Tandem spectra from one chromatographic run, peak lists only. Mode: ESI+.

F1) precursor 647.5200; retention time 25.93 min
559.4006 (100), 247.1393 (37), 407.2840 (29), 335.2635 (19), 79.0242 (16), 139.0463 (16), 151.0435 (16), 57.0777 (16), 559.4421 (15), 449.3318 (14), 421.2964 (12), 223.1393 (11), 518.4064 (11), 198.0603 (10)

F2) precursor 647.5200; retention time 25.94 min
559.4290 (100), 79.0275 (66), 247.1522 (36), 303.1805 (31), 407.3058 (22), 95.0996 (17), 83.0986 (17), 421.3215 (17), 71.0967 (16), 211.0761 (16), 70.0835 (14), 391.2756 (14), 351.2761 (12), 559.4741 (12)

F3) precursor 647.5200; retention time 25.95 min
559.4049 (100), 153.0616 (37), 247.1412 (29), 139.0470 (27), 335.2675 (26), 211.0698 (25), 407.2871 (19), 209.1279 (16), 559.4370 (16), 303.1714 (13), 211.0813 (11), 153.0735 (11), 195.1084 (11), 313.2861 (10)

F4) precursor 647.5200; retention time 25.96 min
559.3985 (100), 211.0671 (45), 139.0460 (43), 247.1369 (35), 559.4148 (33), 463.3475 (28), 139.0542 (23), 140.0498 (23), 313.2816 (22), 165.0580 (21), 281.1817 (20), 79.0260 (19), 317.2133 (19), 351.2263 (19)

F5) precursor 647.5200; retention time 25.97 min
559.4283 (100), 209.1342 (42), 247.1495 (30), 407.3053 (28), 421.3200 (27), 559.4482 (23), 79.0275 (20), 121.1162 (19), 139.0531 (18), 239.2606 (18), 459.2973 (17), 119.1022 (17), 335.2768 (16), 57.0436 (16)

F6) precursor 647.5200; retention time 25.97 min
559.4033 (100), 79.0234 (63), 407.2917 (55), 435.3111 (52), 335.2292 (47), 463.3472 (33), 303.1703 (31), 306.2658 (31), 421.3005 (29), 405.3179 (27), 235.1807 (27), 449.3349 (25), 309.1784 (19), 559.4398 (19)

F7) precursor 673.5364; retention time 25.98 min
585.4194 (100), 543.3760 (48), 131.0961 (45), 433.2993 (34), 447.3182 (29), 211.0693 (29), 265.2629 (28), 121.1099 (27), 377.2435 (26), 391.2561 (21), 93.0782 (19), 321.1810 (18), 157.0956 (17), 418.2811 (15)

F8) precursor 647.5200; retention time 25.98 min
559.4062 (100), 155.0407 (69), 177.1368 (63), 519.3878 (46), 79.0246 (41), 171.1284 (39), 85.1104 (37), 177.1462 (36), 421.3029 (32), 463.3398 (32), 519.3737 (31), 487.3097 (31), 155.0538 (28), 435.3190 (27)

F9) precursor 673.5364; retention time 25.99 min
489.3619 (100), 585.4168 (88), 433.2980 (82), 81.0787 (54), 361.2825 (50), 295.1655 (46), 138.0373 (41), 247.2559 (39), 263.1374 (39), 543.3759 (39), 209.1264 (30), 335.2285 (29), 487.3444 (25), 588.1487 (22)

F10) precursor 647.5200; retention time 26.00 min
139.0504 (100), 305.1591 (65), 519.3982 (48), 198.0698 (31), 247.1508 (30), 519.4197 (30), 407.3066 (25), 335.2462 (25), 421.3210 (21), 559.4424 (17), 601.4835 (16), 139.0588 (14), 560.4445 (14), 391.2674 (13)

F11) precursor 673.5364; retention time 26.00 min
585.4474 (100), 543.3976 (89), 489.3820 (49), 339.3162 (45), 433.3225 (45), 543.4219 (42), 117.0454 (38), 431.2661 (29), 121.1180 (28), 529.4224 (28), 543.4375 (27), 445.3200 (27), 279.2953 (25), 322.2022 (23)

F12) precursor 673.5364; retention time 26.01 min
585.4266 (100), 135.1266 (36), 247.1430 (33), 335.1978 (33), 57.0416 (28), 181.0624 (28), 433.3007 (28), 97.1127 (26), 263.1364 (26), 267.1305 (25), 433.3143 (21), 79.0258 (20), 391.2585 (20), 135.1359 (19)

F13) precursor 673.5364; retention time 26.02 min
585.4199 (100), 247.1439 (73), 321.1757 (68), 433.3019 (58), 339.3012 (52), 247.1343 (33), 543.4000 (33), 543.3683 (32), 335.2176 (30), 378.2814 (30), 317.1841 (25), 627.4597 (25), 335.2332 (25), 139.0469 (24)

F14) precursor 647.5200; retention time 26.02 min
519.3992 (100), 223.1551 (83), 239.2576 (66), 489.3520 (52), 322.2029 (50), 263.1466 (47), 559.4294 (47), 520.3945 (45), 195.1201 (43), 57.0793 (40), 71.0981 (40), 291.1805 (39), 519.4155 (30), 520.4089 (29)

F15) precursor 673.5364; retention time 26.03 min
585.4166 (100), 79.0229 (84), 71.0939 (65), 585.4345 (65), 209.1215 (45), 434.3051 (45), 247.1423 (39), 79.0291 (35), 501.7935 (31), 543.4070 (31), 95.0188 (29), 392.2527 (26), 209.1354 (21), 335.1922 (20)

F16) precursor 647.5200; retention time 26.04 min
519.3726 (100), 263.1384 (32), 71.0947 (16), 519.3992 (14), 519.4156 (11), 419.2851 (10), 559.4045 (9), 303.1688 (9), 235.1411 (9), 427.3256 (7), 225.1178 (7), 431.2560 (7), 559.4224 (7), 519.4334 (6)

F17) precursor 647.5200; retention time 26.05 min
519.3707 (100), 263.1342 (27), 207.1105 (25), 57.0773 (13), 277.1509 (13), 123.1243 (13), 519.3991 (13), 520.3677 (12), 435.6683 (10), 123.1314 (8), 392.2592 (8), 443.2112 (8), 247.1405 (8), 519.4243 (7)

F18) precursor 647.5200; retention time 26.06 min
519.3958 (100), 263.1500 (15), 519.4381 (9), 157.0992 (7), 335.2822 (7), 519.4534 (6), 321.1953 (5), 157.1074 (4), 527.4166 (4), 146.8268 (4), 314.3003 (3), 505.3805 (3), 263.1676 (3), 153.0728 (3)

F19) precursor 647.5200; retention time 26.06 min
519.3736 (100), 263.1347 (42), 313.2841 (31), 519.3983 (20), 207.1070 (15), 263.1478 (14), 83.0947 (12), 407.2918 (8), 519.4199 (6), 207.1227 (6), 279.1353 (6), 335.1866 (5), 517.6237 (4), 335.2218 (4)

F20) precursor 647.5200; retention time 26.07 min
519.3736 (100), 519.3919 (48), 263.1358 (32), 207.1091 (22), 83.0954 (14), 263.1503 (14), 519.4138 (11), 247.1427 (10), 405.2798 (10), 514.5338 (9), 335.1607 (7), 313.2844 (6), 333.2470 (6), 83.1049 (6)

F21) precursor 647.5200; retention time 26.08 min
519.3960 (100), 519.4156 (21), 207.1193 (15), 71.0972 (13), 433.3207 (11), 519.4392 (10), 313.2965 (10), 123.0550 (8), 433.3365 (8), 123.0617 (5), 253.1234 (5), 207.1398 (4), 519.4577 (4), 560.1440 (4)

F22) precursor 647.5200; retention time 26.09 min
519.3729 (100), 263.1328 (24), 85.1112 (20), 57.0783 (19), 207.1090 (19), 211.0720 (14), 335.2610 (12), 263.1510 (12), 335.1584 (10), 253.1094 (9), 519.4168 (9), 335.2264 (8), 496.6574 (8), 207.1243 (5)

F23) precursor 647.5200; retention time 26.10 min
519.3728 (100), 313.2834 (54), 207.1098 (45), 519.3956 (22), 79.0247 (20), 519.4175 (20), 519.9630 (18), 277.2232 (16), 207.1189 (14), 263.1346 (13), 313.3171 (11), 239.1019 (11), 313.3032 (10), 587.4567 (10)

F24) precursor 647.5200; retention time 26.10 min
519.3749 (100), 313.2818 (73), 57.0769 (52), 263.1343 (36), 519.3998 (30), 153.0612 (27), 313.2996 (25), 57.0855 (21), 134.1340 (20), 520.3713 (18), 313.3167 (15), 134.1414 (13), 214.0927 (11), 407.2920 (11)

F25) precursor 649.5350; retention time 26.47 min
198.0614 (100), 394.2766 (37), 267.1297 (37), 281.1429 (26), 253.1186 (24), 421.2420 (23), 109.1130 (23), 632.2103 (23), 477.3668 (17), 631.4952 (16), 407.8696 (15), 632.2281 (14), 79.0228 (14), 407.2869 (13)

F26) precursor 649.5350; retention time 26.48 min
79.0256 (100), 139.0475 (100), 407.2901 (58), 138.0378 (37), 223.1417 (36), 225.0855 (35), 195.1087 (22), 407.3101 (18), 79.0430 (18), 71.0942 (17), 267.1306 (15), 449.3372 (12), 138.0475 (11), 195.1220 (10)

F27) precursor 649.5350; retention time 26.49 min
211.0701 (100), 223.1425 (76), 412.3615 (72), 351.2582 (60), 153.0625 (58), 79.0249 (51), 365.2381 (47), 351.2702 (36), 279.2398 (35), 461.3747 (35), 195.1094 (33), 335.2636 (32), 449.3279 (29), 323.1963 (27)

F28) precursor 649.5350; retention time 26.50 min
139.0519 (100), 211.0764 (97), 166.0771 (75), 323.2074 (50), 463.3677 (47), 649.5376 (37), 375.2785 (34), 335.2846 (34), 205.1431 (34), 151.0490 (29), 223.1494 (28), 279.2494 (23), 211.0890 (22), 323.2249 (22)

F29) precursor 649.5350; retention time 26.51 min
211.0676 (100), 79.0256 (84), 139.0457 (84), 71.0944 (59), 69.0780 (58), 337.2093 (42), 223.1413 (41), 153.0632 (40), 407.2893 (37), 477.3604 (25), 69.0864 (24), 223.1500 (23), 193.0930 (19), 323.1943 (18)

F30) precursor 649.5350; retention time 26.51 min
79.0242 (100), 211.0669 (50), 223.1428 (45), 407.2848 (33), 225.0844 (30), 279.2414 (23), 547.4083 (21), 257.7447 (18), 211.0914 (17), 79.0400 (16), 313.2848 (13), 253.1161 (12), 198.0606 (11), 92.0310 (9)

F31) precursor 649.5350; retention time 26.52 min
407.2903 (100), 211.0687 (83), 507.3759 (55), 335.2731 (54), 335.2613 (51), 223.1389 (44), 148.9234 (42), 617.5161 (41), 296.1682 (37), 309.1760 (35), 407.3246 (24), 590.9512 (24), 79.0238 (20), 198.0539 (19)

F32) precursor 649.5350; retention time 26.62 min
519.3727 (100), 335.1527 (70), 519.3956 (49), 335.2686 (35), 263.1382 (27), 207.1102 (21), 349.1683 (19), 335.2862 (17), 230.8054 (12), 519.4254 (11), 84.9687 (11), 113.9146 (10), 520.8049 (9), 207.1241 (8)

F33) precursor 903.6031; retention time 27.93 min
606.2901 (100), 520.2527 (51), 593.2813 (37), 519.2521 (26), 606.3132 (20), 520.2758 (20), 492.2591 (19), 519.2650 (18), 460.2386 (17), 487.2248 (17), 515.2503 (16), 575.2759 (16), 547.2809 (14), 493.2606 (14)

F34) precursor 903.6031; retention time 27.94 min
520.2562 (100), 606.2924 (55), 492.2634 (30), 519.2462 (24), 460.2350 (18), 547.2802 (17), 521.2523 (16), 575.2791 (12), 548.3223 (12), 607.2984 (10), 520.3004 (10), 576.2829 (9), 634.2893 (9), 635.2938 (9)

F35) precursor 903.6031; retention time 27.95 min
606.2903 (100), 520.2531 (99), 492.2632 (42), 519.2490 (38), 461.2466 (35), 521.2651 (29), 593.2853 (29), 520.2699 (28), 533.2582 (22), 575.2648 (20), 473.2421 (19), 548.2900 (19), 515.2568 (18), 432.2416 (17)

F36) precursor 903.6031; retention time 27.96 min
520.2532 (100), 606.2896 (89), 519.2452 (33), 548.2864 (28), 593.2820 (25), 505.2269 (24), 515.2487 (23), 492.2575 (23), 460.2381 (22), 635.2933 (15), 547.2786 (15), 607.2878 (13), 521.2562 (13), 533.2404 (12)

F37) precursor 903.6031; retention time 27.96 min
520.2536 (100), 606.2906 (93), 492.2592 (65), 575.2720 (59), 519.2532 (37), 460.2334 (36), 606.3153 (30), 593.2818 (24), 493.2672 (19), 548.2910 (17), 635.2963 (17), 634.2849 (15), 492.2800 (15), 486.2513 (13)

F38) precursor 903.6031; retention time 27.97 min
606.2872 (100), 520.2554 (86), 606.3080 (37), 519.2450 (33), 575.2737 (22), 492.2573 (21), 460.2293 (18), 635.2867 (14), 520.2955 (13), 519.2593 (13), 606.3334 (12), 515.2514 (12), 492.2739 (10), 533.2646 (9)

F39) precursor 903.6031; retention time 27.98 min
520.2746 (100), 606.3145 (97), 575.2990 (24), 635.3213 (21), 606.3504 (19), 487.2833 (17), 519.2697 (16), 635.3381 (16), 492.2864 (15), 548.3046 (15), 520.3028 (15), 460.2520 (12), 549.3175 (10), 431.2156 (8)

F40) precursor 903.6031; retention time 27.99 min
520.2545 (100), 606.2910 (71), 460.2365 (27), 519.2490 (24), 548.2792 (18), 593.2810 (18), 520.2791 (16), 575.2681 (15), 515.2525 (10), 505.2321 (10), 521.2634 (10), 492.2592 (9), 635.2958 (8), 606.3439 (8)

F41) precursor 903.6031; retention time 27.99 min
606.2899 (100), 520.2549 (95), 519.2490 (26), 492.2600 (18), 520.2925 (18), 74.9730 (17), 460.2346 (16), 635.2906 (16), 593.2809 (15), 548.2890 (15), 607.2919 (14), 606.3320 (11), 515.2546 (9), 474.2437 (9)

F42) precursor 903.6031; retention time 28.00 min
606.2933 (100), 520.2567 (40), 606.3138 (33), 492.2679 (27), 635.2921 (20), 547.2783 (20), 520.2750 (17), 548.2841 (16), 460.2359 (16), 576.2750 (10), 519.2492 (10), 607.2950 (9), 460.2481 (9), 593.2797 (9)

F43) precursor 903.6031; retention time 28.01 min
520.2548 (100), 606.2913 (53), 575.2717 (22), 519.2462 (21), 520.2773 (19), 635.2975 (19), 546.2679 (15), 606.3154 (13), 460.2311 (12), 492.2602 (12), 521.2649 (10), 520.3008 (9), 460.2403 (8), 492.2751 (8)

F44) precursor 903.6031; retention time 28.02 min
606.2875 (100), 520.2539 (93), 519.2497 (48), 606.3085 (34), 593.2839 (31), 492.2632 (27), 635.2942 (21), 505.2342 (20), 545.2650 (19), 520.2854 (19), 607.2916 (18), 635.3149 (17), 545.2768 (13), 575.2756 (12)

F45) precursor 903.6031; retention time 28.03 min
520.2555 (100), 606.2878 (47), 492.2569 (25), 521.2569 (24), 519.2499 (20), 573.2495 (16), 515.2460 (16), 520.2737 (15), 593.2881 (14), 492.2764 (14), 520.2986 (13), 460.2451 (12), 521.2781 (11), 461.2398 (11)

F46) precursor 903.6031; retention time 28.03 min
520.2546 (100), 460.2331 (99), 606.2875 (97), 606.3023 (59), 519.2459 (57), 593.2758 (56), 515.2463 (52), 492.2547 (45), 548.2812 (45), 661.3038 (39), 574.2703 (35), 547.2697 (35), 515.2632 (33), 575.2734 (31)

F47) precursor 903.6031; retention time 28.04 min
575.2744 (100), 606.2916 (86), 459.2262 (47), 520.2567 (44), 661.3128 (37), 404.7117 (36), 460.2342 (33), 519.2458 (27), 548.2830 (25), 404.7713 (24), 404.7988 (19), 662.3129 (14), 661.3340 (13), 460.2545 (13)

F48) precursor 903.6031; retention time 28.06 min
661.3015 (100), 575.2721 (55), 661.3236 (48), 606.2846 (47), 520.2509 (41), 515.2507 (37), 548.2898 (31), 505.2657 (30), 519.2437 (24), 662.3160 (20), 661.3459 (18), 547.2778 (18), 548.3103 (15), 433.2455 (15)

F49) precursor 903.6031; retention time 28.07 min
661.3074 (100), 575.2725 (66), 515.2508 (44), 543.2450 (30), 492.2639 (29), 662.3073 (20), 548.2799 (19), 487.2289 (15), 593.2859 (14), 519.2429 (14), 520.2520 (12), 661.3570 (11), 606.2850 (10), 543.2676 (8)

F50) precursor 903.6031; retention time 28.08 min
661.3082 (100), 575.2722 (74), 661.3322 (29), 515.2518 (27), 576.2720 (20), 575.2927 (15), 520.2535 (12), 519.2444 (10), 660.3040 (9), 547.2812 (9), 575.3188 (8), 662.3140 (8), 462.2458 (7), 515.2743 (6)

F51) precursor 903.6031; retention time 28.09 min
661.3058 (100), 575.2705 (73), 515.2516 (43), 662.3119 (20), 575.2895 (19), 660.2941 (15), 473.2350 (15), 661.3520 (15), 606.2886 (13), 492.2553 (13), 520.2560 (12), 487.2570 (8), 421.2405 (8), 660.3171 (8)

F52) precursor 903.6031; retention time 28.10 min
661.3060 (100), 575.2723 (66), 515.2539 (18), 575.2941 (16), 661.3559 (11), 593.2792 (10), 662.3059 (7), 459.2249 (7), 660.3044 (7), 661.3792 (5), 547.2778 (5), 576.2748 (4), 575.3259 (4), 473.2420 (4)

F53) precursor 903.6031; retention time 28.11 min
661.3077 (100), 575.2728 (49), 515.2526 (21), 575.2924 (16), 593.2816 (12), 661.3573 (9), 519.2519 (9), 421.2514 (8), 576.2764 (8), 662.3130 (8), 492.2635 (7), 660.2969 (7), 515.2700 (6), 593.2966 (6)

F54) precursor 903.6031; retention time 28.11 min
661.3123 (100), 575.2726 (47), 575.2877 (27), 515.2512 (24), 661.3608 (15), 660.3041 (14), 662.3090 (13), 473.2370 (12), 519.2442 (8), 575.3127 (7), 593.2858 (7), 459.2274 (7), 531.2416 (7), 576.2781 (7)

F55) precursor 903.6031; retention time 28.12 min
661.3049 (100), 575.2704 (51), 515.2518 (23), 593.2792 (17), 661.3373 (17), 662.3065 (16), 520.2490 (11), 547.2765 (11), 475.2579 (10), 548.2819 (10), 515.2717 (9), 660.2997 (8), 506.2382 (7), 531.2438 (7)

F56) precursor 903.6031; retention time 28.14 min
661.3090 (100), 575.2750 (83), 515.2542 (32), 473.2415 (20), 606.2913 (20), 593.2806 (18), 459.2303 (12), 520.2582 (10), 576.2753 (10), 660.3001 (9), 661.9941 (8), 492.2597 (8), 661.7210 (8), 575.3243 (7)

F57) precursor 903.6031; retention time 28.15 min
661.3085 (100), 575.2728 (63), 575.2909 (29), 662.3054 (22), 515.2499 (19), 546.4219 (17), 661.3472 (14), 576.2780 (13), 547.2781 (11), 548.2843 (9), 479.2534 (9), 576.2911 (8), 417.2163 (8), 575.3226 (8)

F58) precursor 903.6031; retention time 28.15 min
661.3080 (100), 575.2756 (93), 515.2561 (51), 575.2945 (25), 487.2657 (22), 519.2471 (19), 661.3491 (17), 515.2740 (16), 519.2809 (15), 619.2961 (14), 660.2947 (13), 593.2861 (12), 575.3185 (12), 531.2451 (11)

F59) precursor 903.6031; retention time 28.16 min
661.3049 (100), 575.2741 (38), 661.3472 (21), 593.2837 (19), 473.2388 (19), 515.2509 (18), 606.2895 (17), 547.2819 (16), 520.2548 (15), 576.2747 (13), 662.3114 (13), 473.2528 (13), 515.2644 (12), 635.2938 (8)

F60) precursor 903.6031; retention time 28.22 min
606.2925 (100), 606.3144 (45), 521.2647 (33), 575.2697 (22), 520.2562 (21), 593.2864 (18), 460.2324 (18), 519.2441 (15), 519.2582 (11), 518.2516 (11), 546.2688 (11), 473.2520 (11), 575.2913 (10), 547.2831 (10)

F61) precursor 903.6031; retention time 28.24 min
606.2875 (100), 575.2686 (56), 520.2522 (29), 606.3083 (28), 593.2762 (21), 548.2842 (20), 661.2993 (19), 519.2441 (19), 533.2594 (19), 515.2736 (17), 460.2278 (14), 487.2498 (14), 606.3293 (13), 593.2940 (12)

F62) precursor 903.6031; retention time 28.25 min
606.3185 (100), 520.2719 (85), 606.3447 (38), 519.2700 (23), 661.3367 (22), 575.2958 (18), 516.2799 (17), 547.3080 (14), 593.3229 (14), 520.2899 (13), 592.3099 (13), 593.3009 (13), 575.3096 (12), 576.7014 (11)

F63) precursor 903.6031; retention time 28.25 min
606.2906 (100), 520.2584 (33), 575.2715 (25), 547.2766 (22), 492.2579 (21), 607.2940 (21), 461.2396 (20), 547.2899 (18), 635.2980 (15), 606.3334 (13), 593.0444 (11), 606.8584 (8), 635.3171 (8), 607.3099 (8)

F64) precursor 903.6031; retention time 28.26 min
606.2958 (100), 520.2596 (36), 459.2211 (23), 519.2457 (22), 635.2985 (21), 606.3211 (20), 521.2598 (18), 575.2811 (14), 606.3405 (14), 459.2414 (13), 520.2753 (13), 520.2886 (13), 635.3158 (12), 661.3236 (11)

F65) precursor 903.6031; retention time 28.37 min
575.2708 (100), 661.3054 (90), 547.2750 (19), 576.2754 (18), 606.2872 (16), 593.2944 (13), 575.3140 (12), 459.2263 (12), 520.2545 (11), 660.2921 (11), 647.3273 (10), 459.2391 (9), 519.2449 (9), 543.2462 (7)

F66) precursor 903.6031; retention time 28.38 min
575.2705 (100), 661.3085 (57), 547.2795 (47), 575.2869 (28), 593.2867 (12), 519.2452 (10), 660.2928 (10), 547.3209 (9), 515.2485 (8), 576.2649 (7), 487.2564 (6), 473.2504 (6), 606.2822 (6), 649.9715 (6)

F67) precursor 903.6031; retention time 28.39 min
575.2671 (100), 661.3004 (60), 547.2703 (45), 661.3273 (30), 662.3006 (25), 492.2587 (21), 548.2821 (20), 576.2772 (17), 575.2039 (15), 519.2426 (12), 548.3020 (11), 469.0399 (11), 487.2555 (10), 473.2401 (10)

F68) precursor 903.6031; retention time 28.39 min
575.2726 (100), 661.3077 (64), 547.2800 (49), 515.2524 (31), 575.2968 (24), 520.2593 (16), 547.2960 (15), 515.2736 (14), 576.2793 (14), 660.3091 (12), 473.2823 (10), 593.2836 (10), 459.2284 (10), 575.3248 (9)

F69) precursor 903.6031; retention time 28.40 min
575.2746 (100), 661.3077 (88), 547.2770 (55), 661.3301 (29), 575.3007 (26), 547.2924 (25), 520.2595 (15), 516.2567 (14), 341.4154 (12), 515.2546 (12), 661.3644 (12), 548.2809 (12), 531.2875 (11), 609.2722 (10)

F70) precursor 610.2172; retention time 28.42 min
73.0555 (100), 267.0099 (21), 147.0760 (15), 281.0640 (14), 221.0934 (14), 400.9937 (11), 326.9769 (9), 267.0238 (7), 401.0065 (5), 265.0280 (5), 73.0789 (4), 355.0849 (3), 73.0847 (3), 58.0315 (3)

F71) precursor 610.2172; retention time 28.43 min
73.0558 (100), 281.0616 (84), 267.0097 (68), 221.0961 (58), 147.0751 (45), 400.9926 (43), 73.0634 (40), 281.0771 (26), 69.0778 (19), 326.9738 (17), 384.9671 (15), 265.0280 (14), 73.0745 (13), 281.0936 (13)

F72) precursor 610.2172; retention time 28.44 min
73.0558 (100), 147.0764 (42), 267.0114 (24), 221.0959 (20), 281.0631 (17), 355.0820 (14), 400.9972 (9), 250.9843 (6), 339.0487 (5), 281.0786 (5), 73.0800 (4), 147.0992 (4), 268.0096 (4), 355.0965 (4)

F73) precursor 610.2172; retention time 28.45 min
73.0586 (100), 401.0086 (41), 267.0212 (37), 221.1043 (36), 281.0743 (31), 147.0804 (21), 73.0671 (14), 326.9873 (13), 207.0422 (10), 221.1155 (10), 401.0274 (7), 401.0469 (7), 147.0923 (6), 355.0904 (6)

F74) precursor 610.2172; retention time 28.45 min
73.0558 (100), 267.0098 (95), 147.0760 (45), 355.0814 (19), 267.0255 (19), 250.9814 (18), 267.0411 (15), 400.9986 (14), 221.0963 (13), 221.2132 (10), 326.9730 (9), 207.0445 (8), 221.1053 (7), 268.0107 (7)

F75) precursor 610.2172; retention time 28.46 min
73.0556 (100), 267.0092 (44), 221.0950 (39), 147.0754 (32), 281.0601 (26), 73.0615 (17), 400.9916 (15), 221.1075 (7), 355.0771 (7), 267.0414 (7), 221.1222 (6), 327.9764 (6), 265.0295 (6), 250.9777 (6)

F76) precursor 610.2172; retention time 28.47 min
73.0552 (100), 267.0104 (52), 147.0759 (46), 281.0611 (37), 73.0621 (31), 400.9967 (14), 207.0456 (14), 326.9764 (13), 221.0945 (9), 267.0292 (9), 355.0832 (8), 117.0270 (7), 281.0746 (7), 221.0759 (7)

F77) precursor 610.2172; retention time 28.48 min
73.0584 (100), 267.0215 (39), 147.0821 (38), 221.1043 (24), 281.0737 (23), 401.0131 (19), 326.9907 (17), 267.0340 (16), 73.0667 (13), 207.0485 (11), 149.0612 (9), 297.1073 (8), 205.0733 (8), 147.0947 (8)

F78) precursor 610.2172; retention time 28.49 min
73.0557 (100), 267.0075 (29), 73.0610 (21), 147.0758 (20), 281.0625 (16), 221.0934 (14), 149.0534 (9), 355.0789 (9), 400.9954 (9), 339.0495 (5), 267.0297 (5), 147.0901 (5), 73.0779 (5), 73.0839 (4)

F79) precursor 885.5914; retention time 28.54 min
390.8541 (100), 487.2742 (88), 460.2490 (82), 390.8687 (42), 169.8985 (36), 537.8312 (28), 459.2411 (25), 202.1422 (23), 390.8946 (18), 379.8949 (16), 277.1438 (16), 277.1559 (15), 460.2995 (14), 139.9340 (14)

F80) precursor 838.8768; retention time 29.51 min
226.9716 (100), 362.9500 (21), 430.9424 (14), 90.9900 (11), 226.9974 (10), 294.9629 (9), 158.9801 (7), 362.9699 (5), 430.9592 (4), 363.9557 (4), 498.9242 (4), 90.9971 (4), 227.0174 (4), 432.9468 (2)

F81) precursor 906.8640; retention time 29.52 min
226.9724 (100), 430.9412 (38), 362.9498 (25), 498.9298 (20), 294.9649 (9), 226.9976 (7), 227.0078 (7), 90.9882 (5), 227.0223 (5), 84.9244 (4), 634.9134 (4), 430.9818 (4), 58.0457 (4), 362.9659 (4)

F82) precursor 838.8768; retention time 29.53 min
226.9716 (100), 226.9833 (31), 90.9902 (30), 362.9518 (21), 294.9645 (13), 227.0010 (10), 158.9827 (9), 430.9446 (8), 227.0149 (6), 362.9671 (5), 567.9271 (5), 294.9838 (5), 431.9600 (4), 91.0164 (2)

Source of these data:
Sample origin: Euphorbia pithyusa ssp. cupanii
MS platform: 6520 Quadrupole Time-of-Flight LC/MS
Preparation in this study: Extract of aerial parts and chromatographic fractions analysed by untargeted LC-MS/MS on an Agilent 6520 Q-TOF.
Material: aerial parts
Study: Euphorbia pithyusa ssp. cupanii (plant) extract and fractions
